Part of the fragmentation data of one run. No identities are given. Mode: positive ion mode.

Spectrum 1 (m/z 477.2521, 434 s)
121.025: 69 | 121.105: 56 | 163.111: 66 | 168.928: 69 | 183.116: 59 | 191.180: 59 | 200.106: 69 | 230.943: 59 | 257.227: 75 | 308.139: 53 | 323.277: 59 | 379.795: 62 | 385.422: 62 | 411.823: 69 | 416.366: 100 | 421.334: 62 | 429.215: 81

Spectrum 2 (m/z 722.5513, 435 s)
178.117: 49 | 232.123: 49 | 233.169: 51 | 258.875: 64 | 265.163: 43 | 293.229: 43 | 301.225: 43 | 329.221: 45 | 340.033: 45 | 367.185: 79 | 383.301: 49 | 477.324: 43 | 539.786: 45 | 621.910: 43 | 643.423: 49 | 714.798: 49 | 719.564: 100 | 720.513: 45

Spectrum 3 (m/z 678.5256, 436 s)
142.064: 21 | 184.136: 19 | 219.119: 23 | 283.265: 21 | 287.156: 20 | 317.217: 20 | 329.216: 21 | 337.104: 31 | 339.174: 29 | 352.250: 19 | 365.137: 100 | 366.141: 38 | 414.684: 19 | 439.949: 22 | 511.281: 22 | 664.829: 21 | 674.538: 20 | 675.539: 42

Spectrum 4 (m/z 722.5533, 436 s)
116.111: 68 | 117.092: 71 | 124.084: 68 | 133.103: 68 | 169.074: 89 | 229.146: 68 | 241.169: 100 | 265.173: 79 | 275.215: 75 | 284.129: 75 | 287.166: 82 | 318.243: 79 | 365.142: 82 | 391.130: 71 | 403.789: 86 | 518.303: 79 | 719.555: 79 | 720.566: 93

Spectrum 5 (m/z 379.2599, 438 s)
176.062: 5 | 177.070: 7 | 203.072: 14 | 204.081: 13 | 205.083: 6 | 232.076: 23 | 233.078: 7 | 250.086: 100 | 251.088: 25

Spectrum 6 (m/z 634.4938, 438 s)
109.985: 92 | 169.067: 84 | 221.130: 84 | 270.273: 100 | 298.169: 84 | 339.135: 80 | 365.146: 80 | 419.284: 76 | 464.896: 84 | 471.235: 80 | 611.866: 80 | 630.512: 96 | 631.428: 68 | 631.504: 56 | 632.518: 80

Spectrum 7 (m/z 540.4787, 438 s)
117.085: 7 | 133.088: 23 | 142.171: 6 | 177.114: 16 | 195.123: 7 | 221.139: 11 | 222.137: 7 | 285.281: 21 | 316.698: 7 | 327.200: 25 | 329.303: 17 | 391.361: 7 | 442.099: 7 | 465.347: 7 | 507.994: 7 | 523.420: 100 | 524.422: 38 | 525.417: 9

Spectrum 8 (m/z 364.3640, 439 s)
105.032: 13 | 151.095: 8 | 154.029: 5 | 165.081: 9 | 169.068: 5 | 174.052: 5 | 176.062: 19 | 177.071: 20 | 180.064: 5 | 203.074: 29 | 204.081: 42 | 232.076: 83 | 233.080: 16 | 244.099: 5 | 250.086: 100 | 251.092: 37 | 328.269: 5 | 347.323: 11

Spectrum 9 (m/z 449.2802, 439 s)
110.989: 5 | 125.098: 5 | 133.092: 7 | 151.104: 5 | 187.149: 6 | 219.137: 5 | 239.147: 12 | 253.105: 5 | 257.214: 5 | 349.271: 5 | 351.291: 5 | 369.297: 100 | 370.301: 30 | 371.304: 5 | 372.300: 5 | 384.192: 6 | 415.313: 8 | 430.167: 6

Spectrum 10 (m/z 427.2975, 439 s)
127.150: 9 | 141.167: 10 | 151.095: 23 | 245.219: 9 | 261.186: 9 | 272.071: 11 | 273.075: 7 | 277.254: 8 | 287.271: 7 | 322.024: 8 | 347.314: 33 | 348.317: 16 | 381.234: 8 | 384.193: 100 | 385.197: 40 | 393.327: 8 | 402.207: 16 | 427.301: 29

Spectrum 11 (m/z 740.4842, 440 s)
204.078: 21 | 221.136: 5 | 232.075: 95 | 233.081: 23 | 250.086: 100 | 251.089: 21 | 272.067: 7 | 274.174: 5 | 298.742: 6 | 362.209: 54 | 363.213: 13 | 377.301: 9 | 379.240: 18 | 380.237: 10 | 381.212: 5 | 384.195: 58 | 423.112: 6 | 516.874: 6

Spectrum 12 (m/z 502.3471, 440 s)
98.070: 7 | 112.086: 20 | 141.113: 100 | 142.113: 12 | 159.121: 7 | 177.086: 7 | 250.946: 7 | 256.927: 7 | 265.986: 8 | 279.194: 7 | 287.075: 7 | 345.225: 7 | 360.073: 7 | 365.180: 8 | 431.186: 8 | 453.284: 7 | 461.303: 7 | 499.370: 10

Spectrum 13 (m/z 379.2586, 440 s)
177.071: 4 | 178.077: 6 | 203.073: 8 | 204.080: 11 | 232.075: 26 | 233.078: 6 | 250.086: 100 | 251.091: 15

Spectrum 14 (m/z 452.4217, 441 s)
133.088: 11 | 134.091: 10 | 139.149: 5 | 151.098: 6 | 177.112: 15 | 197.224: 10 | 206.133: 6 | 221.133: 5 | 239.149: 39 | 241.253: 6 | 242.264: 5 | 285.284: 11 | 329.297: 14 | 357.290: 6 | 367.187: 10 | 435.368: 100 | 436.369: 31 | 437.380: 19

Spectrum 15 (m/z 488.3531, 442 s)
97.067: 5 | 124.990: 6 | 125.058: 5 | 195.118: 13 | 196.127: 5 | 204.190: 5 | 241.135: 5 | 275.024: 5 | 286.284: 5 | 300.049: 5 | 301.215: 5 | 329.274: 5 | 389.429: 5 | 391.341: 100 | 392.346: 30 | 408.373: 16 | 445.179: 5 | 469.340: 7

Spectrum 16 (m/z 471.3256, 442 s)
95.020: 7 | 133.087: 15 | 143.111: 8 | 153.100: 9 | 183.119: 8 | 195.121: 22 | 230.982: 8 | 235.171: 7 | 241.256: 7 | 257.064: 7 | 285.209: 8 | 285.293: 8 | 313.247: 8 | 313.272: 8 | 390.265: 9 | 391.197: 15 | 391.340: 100 | 392.345: 28

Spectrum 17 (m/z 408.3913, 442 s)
119.017: 5 | 125.130: 4 | 133.085: 31 | 141.113: 4 | 153.984: 4 | 177.114: 10 | 195.122: 78 | 196.127: 4 | 285.280: 8 | 367.188: 7 | 391.342: 100 | 392.342: 33 | 393.348: 7

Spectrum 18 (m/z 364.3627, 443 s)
125.061: 10 | 127.150: 9 | 133.086: 37 | 142.947: 11 | 151.097: 100 | 152.097: 21 | 213.214: 10 | 241.260: 8 | 243.095: 10 | 267.272: 12 | 271.250: 7 | 285.277: 30 | 286.291: 10 | 327.272: 10 | 347.317: 97 | 348.312: 18

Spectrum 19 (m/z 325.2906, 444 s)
125.099: 50 | 215.882: 35 | 263.253: 44 | 265.257: 41 | 285.279: 100 | 301.094: 37

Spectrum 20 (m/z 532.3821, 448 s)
141.118: 8 | 147.064: 9 | 168.089: 7 | 197.111: 9 | 216.943: 8 | 222.152: 12 | 257.178: 15 | 277.217: 8 | 286.210: 8 | 295.159: 10 | 406.238: 8 | 435.369: 100 | 436.373: 22 | 439.073: 8 | 452.391: 65 | 457.344: 9 | 515.328: 8 | 530.848: 7

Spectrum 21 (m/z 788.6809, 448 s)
115.108: 25 | 149.063: 30 | 173.153: 100 | 209.011: 25 | 231.197: 36 | 249.198: 22 | 289.012: 25 | 291.213: 39 | 297.891: 23 | 301.204: 22 | 333.269: 25 | 337.109: 23 | 347.287: 28 | 367.116: 23 | 481.381: 23 | 600.446: 24 | 771.582: 58 | 772.587: 43

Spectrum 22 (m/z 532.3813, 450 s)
133.086: 17 | 141.114: 11 | 142.114: 9 | 237.135: 12 | 239.152: 15 | 251.078: 9 | 309.281: 38 | 359.205: 9 | 370.078: 10 | 435.368: 100 | 436.368: 32 | 437.369: 15 | 452.393: 41 | 453.398: 19 | 471.837: 11 | 490.004: 9 | 514.403: 9 | 530.843: 9

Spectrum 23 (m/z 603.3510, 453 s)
125.098: 90 | 135.039: 83 | 142.942: 79 | 169.067: 65 | 171.116: 76 | 177.097: 86 | 263.160: 76 | 273.108: 79 | 280.121: 72 | 305.189: 76 | 327.207: 100 | 366.141: 86 | 381.212: 69 | 384.216: 79 | 436.436: 83 | 479.401: 69 | 483.361: 100 | 523.427: 100

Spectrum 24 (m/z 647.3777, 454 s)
119.090: 41 | 124.078: 41 | 141.049: 41 | 142.940: 41 | 169.075: 50 | 206.090: 41 | 239.088: 83 | 266.103: 41 | 283.954: 44 | 298.182: 43 | 320.221: 54 | 337.104: 100 | 366.134: 76 | 374.462: 54 | 524.443: 44 | 525.971: 44 | 527.379: 83 | 582.412: 43

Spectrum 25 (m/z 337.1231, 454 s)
125.094: 70 | 153.127: 85 | 226.098: 70 | 251.119: 70 | 307.695: 100 | 335.159: 70 | 335.209: 81 | 335.261: 78

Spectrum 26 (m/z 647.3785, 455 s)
109.099: 17 | 124.080: 18 | 137.064: 20 | 143.942: 20 | 195.053: 28 | 201.046: 18 | 221.086: 18 | 323.889: 17 | 337.104: 59 | 367.287: 18 | 527.397: 100 | 528.390: 33 | 541.107: 17 | 543.394: 22 | 549.380: 20 | 567.387: 23 | 568.464: 28 | 645.439: 26

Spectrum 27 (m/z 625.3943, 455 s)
124.084: 9 | 199.103: 10 | 217.184: 8 | 267.171: 9 | 283.262: 24 | 284.271: 9 | 320.755: 10 | 342.765: 9 | 346.193: 8 | 371.104: 8 | 431.243: 8 | 439.262: 8 | 526.427: 8 | 542.443: 8 | 545.400: 100 | 546.406: 32 | 547.409: 14 | 592.420: 8

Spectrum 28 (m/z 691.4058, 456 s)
133.090: 19 | 142.944: 21 | 221.079: 29 | 239.085: 39 | 254.146: 22 | 264.244: 18 | 287.142: 20 | 292.715: 18 | 527.392: 19 | 571.416: 100 | 572.420: 50 | 573.428: 22 | 590.427: 31 | 661.455: 20 | 671.520: 24 | 678.809: 20 | 688.552: 31 | 689.495: 25

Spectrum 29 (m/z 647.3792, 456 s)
142.933: 68 | 149.024: 46 | 163.032: 58 | 169.049: 44 | 199.092: 44 | 285.266: 52 | 309.127: 58 | 311.220: 48 | 320.274: 54 | 337.100: 92 | 358.791: 44 | 527.392: 100 | 528.394: 70 | 567.445: 76 | 597.357: 50 | 643.521: 48 | 644.512: 58 | 644.875: 50

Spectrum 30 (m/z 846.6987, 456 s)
145.118: 55 | 159.143: 48 | 173.154: 50 | 174.158: 82 | 207.144: 52 | 231.196: 48 | 233.169: 50 | 267.171: 48 | 295.237: 45 | 319.123: 52 | 365.144: 48 | 367.131: 48 | 401.236: 50 | 685.341: 48 | 759.733: 45 | 829.615: 86 | 830.627: 57 | 844.093: 100

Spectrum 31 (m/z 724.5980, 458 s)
109.099: 13 | 191.106: 16 | 327.196: 15 | 337.113: 18 | 367.207: 15 | 420.282: 14 | 459.327: 14 | 472.281: 15 | 536.260: 18 | 555.307: 27 | 556.305: 35 | 557.312: 14 | 628.498: 100 | 629.503: 52 | 630.506: 21 | 707.528: 19 | 708.530: 16 | 721.505: 16

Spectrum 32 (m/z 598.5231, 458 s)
91.054: 13 | 133.085: 22 | 175.134: 21 | 221.144: 17 | 235.107: 13 | 243.106: 11 | 300.297: 15 | 301.208: 14 | 325.167: 11 | 343.316: 13 | 344.324: 15 | 371.231: 24 | 531.384: 11 | 553.853: 11 | 581.463: 100 | 582.465: 36 | 583.471: 22 | 592.949: 12

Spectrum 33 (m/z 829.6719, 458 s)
115.111: 22 | 117.091: 8 | 157.124: 10 | 159.134: 8 | 173.154: 100 | 174.157: 18 | 175.132: 21 | 175.163: 8 | 231.194: 54 | 232.200: 15 | 233.172: 14 | 289.235: 39 | 291.218: 10 | 309.280: 22 | 333.262: 7 | 347.281: 10 | 349.254: 8 | 441.229: 8

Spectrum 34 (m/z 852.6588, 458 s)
151.113: 12 | 174.157: 15 | 217.175: 20 | 267.210: 14 | 293.218: 13 | 467.717: 14 | 551.427: 14 | 602.438: 16 | 621.422: 16 | 722.493: 13 | 760.576: 50 | 798.092: 16 | 831.630: 14 | 848.657: 100 | 849.061: 13 | 849.656: 65 | 850.325: 15 | 850.649: 21

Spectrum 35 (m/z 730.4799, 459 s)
115.112: 4 | 173.152: 4 | 229.146: 4 | 379.318: 8 | 431.065: 5 | 615.444: 5 | 630.508: 5 | 633.455: 100 | 634.460: 36 | 635.458: 13 | 649.439: 4 | 727.445: 6

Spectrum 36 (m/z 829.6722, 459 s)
115.112: 36 | 116.114: 8 | 117.090: 12 | 173.154: 100 | 174.157: 17 | 175.132: 16 | 175.165: 6 | 231.194: 52 | 232.195: 10 | 233.172: 6 | 289.235: 17 | 290.240: 6 | 347.277: 10 | 349.264: 10 | 405.324: 5 | 425.295: 6 | 483.352: 5 | 737.482: 5

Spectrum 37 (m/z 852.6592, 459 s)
116.119: 11 | 273.160: 13 | 290.234: 17 | 441.226: 10 | 483.354: 10 | 559.162: 10 | 563.367: 13 | 601.423: 15 | 603.441: 10 | 621.422: 11 | 683.374: 14 | 738.506: 14 | 760.570: 13 | 831.633: 15 | 848.656: 100 | 849.666: 39 | 850.002: 11 | 850.662: 12

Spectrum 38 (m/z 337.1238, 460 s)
141.113: 49 | 155.146: 51 | 175.155: 49 | 227.895: 46 | 257.252: 63 | 274.826: 46 | 302.230: 46 | 335.185: 100 | 335.231: 51

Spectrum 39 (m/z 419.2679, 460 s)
101.098: 7 | 121.101: 10 | 133.082: 5 | 141.115: 7 | 177.105: 6 | 195.123: 25 | 214.118: 6 | 219.130: 6 | 271.261: 7 | 339.286: 100 | 340.290: 21 | 362.824: 6 | 400.321: 7 | 405.359: 6 | 417.307: 4

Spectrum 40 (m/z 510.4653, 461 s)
107.084: 5 | 133.086: 13 | 177.114: 13 | 191.105: 15 | 205.122: 11 | 221.137: 9 | 283.174: 29 | 299.296: 9 | 300.302: 6 | 339.285: 6 | 406.243: 6 | 428.361: 5 | 441.227: 6 | 449.398: 5 | 493.409: 100 | 494.413: 26 | 495.417: 8 | 503.813: 6

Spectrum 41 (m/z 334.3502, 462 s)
95.049: 27 | 105.040: 47 | 107.071: 26 | 135.111: 35 | 149.061: 100 | 151.096: 26 | 295.193: 30 | 320.278: 28

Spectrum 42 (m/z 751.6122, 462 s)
101.098: 64 | 115.074: 64 | 115.112: 94 | 116.113: 61 | 117.089: 75 | 165.133: 67 | 173.151: 92 | 204.105: 78 | 226.948: 67 | 228.169: 64 | 231.195: 100 | 347.274: 67 | 349.252: 61 | 427.330: 69 | 466.239: 64 | 511.285: 61 | 529.763: 75 | 743.054: 67

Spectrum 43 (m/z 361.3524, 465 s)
105.034: 38 | 106.035: 5 | 151.098: 12 | 163.075: 100 | 163.120: 6 | 164.081: 13 | 209.155: 6 | 299.282: 6 | 349.233: 6

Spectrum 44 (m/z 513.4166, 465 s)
133.084: 10 | 177.088: 8 | 229.197: 8 | 232.195: 8 | 265.169: 10 | 392.759: 8 | 481.348: 10 | 498.365: 11 | 499.235: 10 | 502.898: 8 | 504.874: 100 | 505.372: 38 | 505.880: 23 | 506.368: 8 | 507.354: 14 | 507.854: 12 | 511.346: 11 | 511.886: 8

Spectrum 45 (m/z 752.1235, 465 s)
107.088: 27 | 115.111: 71 | 117.090: 63 | 140.099: 32 | 147.052: 35 | 173.152: 100 | 204.136: 28 | 233.170: 35 | 237.258: 29 | 336.161: 27 | 355.293: 30 | 381.198: 37 | 405.313: 28 | 496.817: 28 | 737.544: 29 | 743.587: 32 | 749.485: 39 | 750.519: 28

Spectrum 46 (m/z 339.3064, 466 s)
105.034: 5 | 131.001: 5 | 141.115: 5 | 151.091: 5 | 153.134: 5 | 161.982: 5 | 185.892: 5 | 199.156: 5 | 201.021: 5 | 203.024: 5 | 302.178: 5 | 337.062: 7 | 337.104: 100 | 337.145: 4 | 337.197: 5

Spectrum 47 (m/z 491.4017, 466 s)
97.099: 12 | 133.085: 33 | 144.078: 12 | 157.125: 14 | 201.162: 13 | 223.098: 12 | 225.256: 12 | 233.179: 14 | 298.165: 15 | 313.307: 18 | 357.341: 21 | 439.360: 18 | 482.860: 100 | 483.358: 78 | 483.861: 28 | 484.872: 14 | 485.335: 39 | 485.830: 21

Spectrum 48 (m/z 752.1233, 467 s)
99.079: 29 | 115.112: 70 | 117.091: 100 | 157.126: 30 | 173.154: 86 | 231.197: 39 | 233.173: 47 | 243.183: 31 | 249.163: 30 | 259.166: 36 | 285.124: 31 | 337.105: 38 | 347.276: 56 | 365.137: 65 | 369.260: 27 | 387.277: 44 | 617.445: 32 | 743.902: 30

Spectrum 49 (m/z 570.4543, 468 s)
97.102: 19 | 124.085: 24 | 133.086: 34 | 164.110: 23 | 177.114: 31 | 243.174: 19 | 259.089: 21 | 270.221: 23 | 299.151: 19 | 561.756: 21 | 561.908: 100 | 562.411: 54 | 562.905: 57 | 562.943: 22 | 564.392: 42 | 564.890: 51 | 567.785: 22 | 568.445: 62

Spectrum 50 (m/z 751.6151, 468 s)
115.078: 20 | 115.112: 82 | 117.092: 38 | 173.155: 100 | 191.823: 21 | 231.191: 71 | 233.175: 42 | 289.237: 30 | 299.746: 21 | 371.247: 21 | 446.327: 29 | 485.341: 24 | 634.211: 21 | 687.992: 21 | 709.274: 21 | 744.217: 23 | 744.572: 26 | 749.438: 32

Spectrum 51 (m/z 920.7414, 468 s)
229.923: 25 | 236.962: 19 | 247.932: 24 | 321.929: 42 | 341.934: 17 | 342.920: 19 | 433.941: 27 | 453.948: 15 | 454.938: 12 | 545.959: 18 | 563.964: 11 | 565.964: 22 | 657.970: 13 | 677.977: 61 | 678.976: 24 | 789.990: 100 | 791.004: 18 | 808.002: 12

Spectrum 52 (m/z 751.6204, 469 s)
101.098: 25 | 115.112: 54 | 116.121: 24 | 117.092: 51 | 173.152: 100 | 174.159: 69 | 175.131: 59 | 177.113: 28 | 231.198: 44 | 233.175: 37 | 269.721: 28 | 445.315: 33 | 505.327: 24 | 693.772: 27 | 743.563: 40 | 744.079: 29 | 744.575: 35 | 748.711: 25

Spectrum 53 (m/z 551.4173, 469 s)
133.085: 33 | 141.113: 14 | 221.137: 14 | 406.250: 14 | 539.898: 100 | 539.974: 14 | 540.394: 64 | 541.406: 21 | 542.369: 59 | 542.862: 30 | 543.042: 14 | 543.383: 14 | 548.409: 81 | 548.463: 13 | 548.909: 98 | 548.960: 13 | 549.410: 77 | 549.916: 18

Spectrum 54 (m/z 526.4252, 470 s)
102.067: 18 | 111.115: 15 | 133.086: 30 | 339.290: 11 | 393.245: 16 | 401.077: 12 | 517.882: 100 | 518.384: 74 | 518.888: 33 | 519.383: 19 | 520.357: 48 | 520.869: 44 | 521.368: 14 | 523.259: 12 | 523.359: 48 | 524.362: 50 | 524.411: 27 | 524.449: 17

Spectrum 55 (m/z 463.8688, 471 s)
115.111: 49 | 173.152: 68 | 185.133: 14 | 214.155: 41 | 231.196: 29 | 243.175: 36 | 244.169: 17 | 272.196: 16 | 272.699: 14 | 301.218: 21 | 330.240: 15 | 383.314: 100 | 384.319: 37 | 452.854: 43 | 453.351: 46 | 453.847: 14 | 455.329: 88 | 455.830: 60

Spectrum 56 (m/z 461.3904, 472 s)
115.112: 13 | 117.089: 13 | 151.098: 12 | 173.154: 23 | 231.196: 17 | 243.175: 9 | 269.718: 16 | 272.197: 16 | 347.284: 10 | 361.329: 26 | 362.334: 21 | 383.315: 100 | 384.316: 17 | 452.853: 42 | 453.350: 30 | 453.847: 9 | 455.329: 51 | 455.826: 17

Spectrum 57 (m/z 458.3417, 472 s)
115.070: 6 | 117.094: 15 | 133.089: 11 | 151.096: 29 | 169.016: 7 | 173.154: 12 | 174.155: 10 | 175.138: 7 | 185.134: 7 | 203.166: 7 | 231.196: 12 | 233.174: 15 | 347.272: 8 | 361.330: 100 | 362.333: 27 | 378.353: 11 | 379.368: 6 | 443.186: 6

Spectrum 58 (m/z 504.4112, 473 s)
133.082: 29 | 139.150: 34 | 177.114: 20 | 221.135: 19 | 245.128: 19 | 362.226: 48 | 373.207: 36 | 383.325: 31 | 405.355: 40 | 427.345: 34 | 487.845: 34 | 495.868: 69 | 496.371: 100 | 496.862: 21 | 497.374: 20 | 498.346: 43 | 498.842: 57 | 501.230: 20

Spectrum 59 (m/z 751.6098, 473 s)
115.110: 7 | 117.091: 5 | 173.154: 7 | 743.555: 5 | 749.538: 100

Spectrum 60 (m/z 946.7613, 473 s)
111.119: 38 | 133.086: 41 | 149.135: 21 | 221.139: 21 | 297.187: 24 | 359.247: 24 | 405.300: 20 | 427.881: 21 | 479.224: 21 | 485.252: 100 | 486.257: 59 | 487.268: 25 | 531.251: 21 | 563.392: 20 | 618.429: 20 | 853.650: 20 | 929.671: 81 | 930.685: 34

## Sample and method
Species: Homo sapiens
Mass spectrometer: maXis
Material: skin swab
Dataset: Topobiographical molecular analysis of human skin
